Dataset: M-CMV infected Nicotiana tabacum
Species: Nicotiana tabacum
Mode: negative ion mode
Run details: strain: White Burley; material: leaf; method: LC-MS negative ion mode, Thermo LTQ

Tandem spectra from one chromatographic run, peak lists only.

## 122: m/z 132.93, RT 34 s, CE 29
++++ [above 60% of base peak] at m/z 133.00.
++ [5-25%] at m/z 115.01.

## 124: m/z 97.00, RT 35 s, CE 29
++++ [above 60% of base peak] at m/z 96.70.

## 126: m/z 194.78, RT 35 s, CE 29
++++ [above 60% of base peak] at m/z 96.67.
+ [below 5%] at m/z 176.91 / 132.88.

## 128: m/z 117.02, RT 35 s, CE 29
++++ [above 60% of base peak] at m/z 116.73.
+ [below 5%] at m/z 88.92 / 73.01 / 71.99 / 70.88.

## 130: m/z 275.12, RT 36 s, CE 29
++++ [above 60% of base peak] at m/z 158.80.
+++ [25-60%] at m/z 157.84.
++ [5-25%] at m/z 256.97 / 114.80.
+ [below 5%] at m/z 255.99 / 159.90.

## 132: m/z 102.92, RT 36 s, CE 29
++++ [above 60% of base peak] at m/z 102.77.
+ [below 5%] at m/z 88.92 / 58.82.

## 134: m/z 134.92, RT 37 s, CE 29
++++ [above 60% of base peak] at m/z 134.74.
++ [5-25%] at m/z 116.77 / 115.86.
+ [below 5%] at m/z 98.90 / 88.89 / 88.03 / 86.96 / 74.92.

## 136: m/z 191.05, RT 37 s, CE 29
++++ [above 60% of base peak] at m/z 172.82 / 146.88.
+++ [25-60%] at m/z 191.02 / 128.80 / 126.77 / 110.72 / 84.85.
++ [5-25%] at m/z 170.96 / 154.91 / 149.94 / 148.81 / 147.81 / 108.91 / 92.84 / 86.82.
+ [below 5%] at m/z 173.92 / 152.99 / 130.93 / 127.89 / 98.92 / 70.80 / 58.63.

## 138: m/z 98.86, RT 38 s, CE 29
++++ [above 60% of base peak] at m/z 98.84.
+ [below 5%] at m/z 61.90 / 54.86.

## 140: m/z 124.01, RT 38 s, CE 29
++++ [above 60% of base peak] at m/z 79.69 / 61.72.
+++ [25-60%] at m/z 123.68.
+ [below 5%] at m/z 78.64.

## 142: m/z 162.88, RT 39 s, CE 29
++++ [above 60% of base peak] at m/z 162.66 / 117.70 / 61.63.
+ [below 5%] at m/z 118.77.

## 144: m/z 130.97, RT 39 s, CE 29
++++ [above 60% of base peak] at m/z 130.78.
++ [5-25%] at m/z 112.86.
+ [below 5%] at m/z 113.87 / 85.96 / 61.79.

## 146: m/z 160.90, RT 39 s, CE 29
++++ [above 60% of base peak] at m/z 116.75.

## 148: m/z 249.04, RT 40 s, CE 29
++++ [above 60% of base peak] at m/z 144.91.
+++ [25-60%] at m/z 146.89.
++ [5-25%] at m/z 230.89 / 230.02 / 215.91 / 205.21 / 204.30 / 202.98 / 187.05 / 186.09 / 145.91.
+ [below 5%] at m/z 231.98 / 213.30 / 188.02 / 185.12 / 184.03 / 148.98 / 136.68 / 108.83.

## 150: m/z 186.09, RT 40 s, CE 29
++++ [above 60% of base peak] at m/z 167.86 / 166.94 / 123.90.
+++ [25-60%] at m/z 165.83 / 148.02 / 146.99 / 91.83.
++ [5-25%] at m/z 154.87 / 153.84 / 148.91 / 146.07 / 135.79 / 134.79 / 124.92 / 122.97 / 121.86 / 116.91 / 115.82 / 92.90 / 90.90 / 89.96 / 88.89.

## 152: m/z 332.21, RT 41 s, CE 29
++++ [above 60% of base peak] at m/z 144.93.
+ [below 5%] at m/z 126.97.

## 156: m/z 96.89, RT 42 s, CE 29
++++ [above 60% of base peak] at m/z 96.62.
+ [below 5%] at m/z 52.68.

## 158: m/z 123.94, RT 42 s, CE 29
++++ [above 60% of base peak] at m/z 79.83 / 61.72.
++ [5-25%] at m/z 123.77 / 104.91 / 79.15.
+ [below 5%] at m/z 105.96 / 103.82 / 92.82 / 91.84.

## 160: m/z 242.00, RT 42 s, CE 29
++++ [above 60% of base peak] at m/z 223.99 / 223.03.
+++ [25-60%] at m/z 225.09 / 214.78 / 210.99 / 196.76 / 184.97.
++ [5-25%] at m/z 242.15 / 216.89 / 213.04 / 209.47 / 198.91 / 198.00 / 182.88 / 180.85 / 179.07 / 171.97 / 158.90 / 156.79 / 146.03 / 138.92 / 130.83.

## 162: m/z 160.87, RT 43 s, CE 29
++++ [above 60% of base peak] at m/z 116.72.
+ [below 5%] at m/z 160.98 / 130.89 / 112.92.

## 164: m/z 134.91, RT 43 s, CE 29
++++ [above 60% of base peak] at m/z 134.82 / 90.83.
++ [5-25%] at m/z 116.78 / 88.89 / 74.80.
+ [below 5%] at m/z 115.77.

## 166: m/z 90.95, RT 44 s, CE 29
++++ [above 60% of base peak] at m/z 90.83.
+ [below 5%] at m/z 88.90 / 70.81 / 59.98.

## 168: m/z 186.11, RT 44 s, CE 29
++++ [above 60% of base peak] at m/z 167.87.
+++ [25-60%] at m/z 166.90.
++ [5-25%] at m/z 168.90 / 165.91 / 149.02 / 147.90 / 146.95 / 123.87 / 92.84 / 91.90.
+ [below 5%] at m/z 155.01 / 145.92 / 140.95 / 133.99 / 124.90 / 122.76 / 121.90 / 116.99 / 115.76 / 100.82 / 90.73 / 74.83.

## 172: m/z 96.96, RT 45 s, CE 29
++++ [above 60% of base peak] at m/z 96.72.
+ [below 5%] at m/z 52.78.

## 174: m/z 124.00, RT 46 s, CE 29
++++ [above 60% of base peak] at m/z 79.59 / 61.66.
++ [5-25%] at m/z 123.85 / 78.98.
+ [below 5%] at m/z 104.87 / 103.82.

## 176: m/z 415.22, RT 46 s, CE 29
++++ [above 60% of base peak] at m/z 253.02 / 235.01 / 178.83.
+++ [25-60%] at m/z 397.12 / 323.04 / 305.07 / 287.06 / 262.91 / 160.78 / 142.89.
++ [5-25%] at m/z 398.02 / 396.06 / 388.66 / 370.90 / 306.06 / 254.20 / 236.05 / 221.02 / 184.88 / 148.76 / 130.90 / 124.77.

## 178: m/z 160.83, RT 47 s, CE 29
++++ [above 60% of base peak] at m/z 116.66.
+ [below 5%] at m/z 160.92 / 141.88 / 129.84.

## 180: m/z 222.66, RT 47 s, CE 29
++++ [above 60% of base peak] at m/z 178.62.
+++ [25-60%] at m/z 159.99.
++ [5-25%] at m/z 222.87 / 209.08 / 204.89 / 185.91 / 177.15 / 121.84.
+ [below 5%] at m/z 218.47 / 211.03 / 203.92 / 199.75 / 194.81 / 194.05 / 191.92 / 187.02 / 166.59 / 165.44 / 163.08 / 160.98 / 138.32 / 113.74.

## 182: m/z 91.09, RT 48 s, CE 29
++++ [above 60% of base peak] at m/z 88.96.

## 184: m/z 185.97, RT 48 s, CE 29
++++ [above 60% of base peak] at m/z 167.90.
+++ [25-60%] at m/z 166.98.
++ [5-25%] at m/z 168.85 / 165.93 / 147.96 / 147.00 / 140.81 / 123.85 / 123.01 / 91.90.
+ [below 5%] at m/z 186.22 / 149.01 / 145.96 / 135.80 / 134.89 / 125.00 / 116.96 / 115.90 / 100.87 / 92.94 / 90.87 / 74.76.

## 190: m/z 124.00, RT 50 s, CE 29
++++ [above 60% of base peak] at m/z 79.65 / 61.82.
++ [5-25%] at m/z 123.84 / 104.85 / 78.99.
+ [below 5%] at m/z 103.76.

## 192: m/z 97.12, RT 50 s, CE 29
++++ [above 60% of base peak] at m/z 96.76.
+ [below 5%] at m/z 52.75.

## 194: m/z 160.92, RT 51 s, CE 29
++++ [above 60% of base peak] at m/z 116.74.
+ [below 5%] at m/z 160.86 / 132.80 / 130.89 / 100.94.

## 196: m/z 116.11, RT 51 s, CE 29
++++ [above 60% of base peak] at m/z 115.85.
++ [5-25%] at m/z 114.96.

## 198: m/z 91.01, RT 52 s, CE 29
++++ [above 60% of base peak] at m/z 90.80.
+ [below 5%] at m/z 70.95.

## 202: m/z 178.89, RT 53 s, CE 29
++++ [above 60% of base peak] at m/z 134.64.
++ [5-25%] at m/z 160.88 / 142.83 / 88.67.
+ [below 5%] at m/z 178.84 / 148.93 / 130.94 / 118.78 / 112.87 / 106.75 / 86.72.

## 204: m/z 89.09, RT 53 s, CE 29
++++ [above 60% of base peak] at m/z 88.75.
+++ [25-60%] at m/z 87.74.

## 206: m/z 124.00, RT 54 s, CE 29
++++ [above 60% of base peak] at m/z 79.62 / 61.71.
++ [5-25%] at m/z 123.98 / 104.92 / 78.93.
+ [below 5%] at m/z 105.89 / 103.74 / 92.84 / 91.91.

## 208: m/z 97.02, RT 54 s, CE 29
++++ [above 60% of base peak] at m/z 96.64.
+ [below 5%] at m/z 52.75.

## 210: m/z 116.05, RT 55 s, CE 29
++++ [above 60% of base peak] at m/z 115.92.
++ [5-25%] at m/z 115.00.

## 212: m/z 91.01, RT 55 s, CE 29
++++ [above 60% of base peak] at m/z 90.76.
+ [below 5%] at m/z 88.90 / 71.90.

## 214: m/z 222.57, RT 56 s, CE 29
++++ [above 60% of base peak] at m/z 178.88.
+++ [25-60%] at m/z 222.89 / 178.24.
++ [5-25%] at m/z 209.06 / 204.86 / 199.80.
+ [below 5%] at m/z 210.10 / 206.97 / 203.81 / 201.40 / 194.04 / 187.68 / 185.95 / 179.92 / 166.82 / 160.96 / 156.53 / 151.84 / 121.88.

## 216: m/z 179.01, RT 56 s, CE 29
++++ [above 60% of base peak] at m/z 134.72.
++ [5-25%] at m/z 160.79 / 142.90 / 118.83 / 88.86.
+ [below 5%] at m/z 149.99 / 148.84 / 130.80 / 112.76 / 106.59 / 100.83 / 86.85.

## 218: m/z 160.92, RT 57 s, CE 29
++++ [above 60% of base peak] at m/z 116.78.
++ [5-25%] at m/z 132.77 / 130.84 / 100.84.
+ [below 5%] at m/z 160.77 / 142.82 / 129.81 / 117.94 / 114.93 / 112.88 / 96.88 / 88.76 / 72.77 / 58.71.

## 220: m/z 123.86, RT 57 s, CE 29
++++ [above 60% of base peak] at m/z 79.77 / 61.77.
++ [5-25%] at m/z 123.89 / 104.84 / 79.13.
+ [below 5%] at m/z 105.90 / 103.81 / 91.83 / 78.50 / 61.09.

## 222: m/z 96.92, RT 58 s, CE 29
++++ [above 60% of base peak] at m/z 96.75.
+ [below 5%] at m/z 52.74.

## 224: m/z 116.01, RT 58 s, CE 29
++++ [above 60% of base peak] at m/z 115.83.
+ [below 5%] at m/z 96.88 / 86.90 / 82.92 / 70.88.

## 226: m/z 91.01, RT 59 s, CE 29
++++ [above 60% of base peak] at m/z 90.70.
++ [5-25%] at m/z 90.09.

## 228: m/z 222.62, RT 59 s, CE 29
++++ [above 60% of base peak] at m/z 178.61.
++ [5-25%] at m/z 222.97 / 208.87 / 204.86 / 199.78 / 160.78.
+ [below 5%] at m/z 215.33 / 210.82 / 209.86 / 204.23 / 194.82 / 180.92 / 179.80 / 163.04 / 114.64 / 100.86.

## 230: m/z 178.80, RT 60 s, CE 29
++++ [above 60% of base peak] at m/z 134.75.
++ [5-25%] at m/z 160.93 / 142.91.
+ [below 5%] at m/z 148.77 / 130.80 / 118.76 / 88.83 / 86.83.

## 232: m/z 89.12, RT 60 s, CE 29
++++ [above 60% of base peak] at m/z 88.74.
+ [below 5%] at m/z 70.89.

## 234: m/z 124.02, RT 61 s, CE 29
++++ [above 60% of base peak] at m/z 79.50 / 61.75.
++ [5-25%] at m/z 123.87 / 104.82 / 103.79.
+ [below 5%] at m/z 106.03 / 92.84 / 91.89 / 78.17 / 59.81.

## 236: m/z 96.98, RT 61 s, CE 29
++++ [above 60% of base peak] at m/z 96.68.
+ [below 5%] at m/z 52.68.

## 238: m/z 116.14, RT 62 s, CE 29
++++ [above 60% of base peak] at m/z 115.88.
+++ [25-60%] at m/z 114.80.

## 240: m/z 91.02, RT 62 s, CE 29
++++ [above 60% of base peak] at m/z 90.83.
+ [below 5%] at m/z 89.11 / 71.90.

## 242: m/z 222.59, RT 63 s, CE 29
++++ [above 60% of base peak] at m/z 178.62.
++ [5-25%] at m/z 222.98 / 200.07 / 177.08 / 160.81.
+ [below 5%] at m/z 209.68 / 208.97 / 208.29 / 206.11 / 205.09 / 181.07 / 167.97 / 162.87 / 148.82 / 121.99.

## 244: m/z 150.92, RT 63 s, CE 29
++++ [above 60% of base peak] at m/z 150.94.
+ [below 5%] at m/z 99.89.

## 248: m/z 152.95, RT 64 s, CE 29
++++ [above 60% of base peak] at m/z 152.83 / 51.76.
++ [5-25%] at m/z 100.88 / 99.80 / 50.69.
+ [below 5%] at m/z 134.78 / 133.80 / 133.13 / 111.93 / 108.64.

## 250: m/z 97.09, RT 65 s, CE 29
++++ [above 60% of base peak] at m/z 96.78.
+ [below 5%] at m/z 52.71.

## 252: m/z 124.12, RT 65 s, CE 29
++++ [above 60% of base peak] at m/z 79.55 / 61.69.
++ [5-25%] at m/z 123.88 / 104.94 / 78.75.
+ [below 5%] at m/z 105.85 / 103.76 / 92.53 / 91.90 / 80.64 / 59.73.

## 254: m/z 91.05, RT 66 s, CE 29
++++ [above 60% of base peak] at m/z 90.71.
+ [below 5%] at m/z 76.88 / 75.88 / 71.00.

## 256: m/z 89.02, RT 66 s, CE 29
++++ [above 60% of base peak] at m/z 88.78.
+ [below 5%] at m/z 70.89.

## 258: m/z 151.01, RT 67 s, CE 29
++++ [above 60% of base peak] at m/z 150.92.
++ [5-25%] at m/z 132.96 / 99.86.
+ [below 5%] at m/z 135.92 / 131.97 / 130.97 / 122.83 / 121.91 / 118.74 / 112.84 / 107.91 / 101.01 / 98.70 / 88.71 / 50.21.
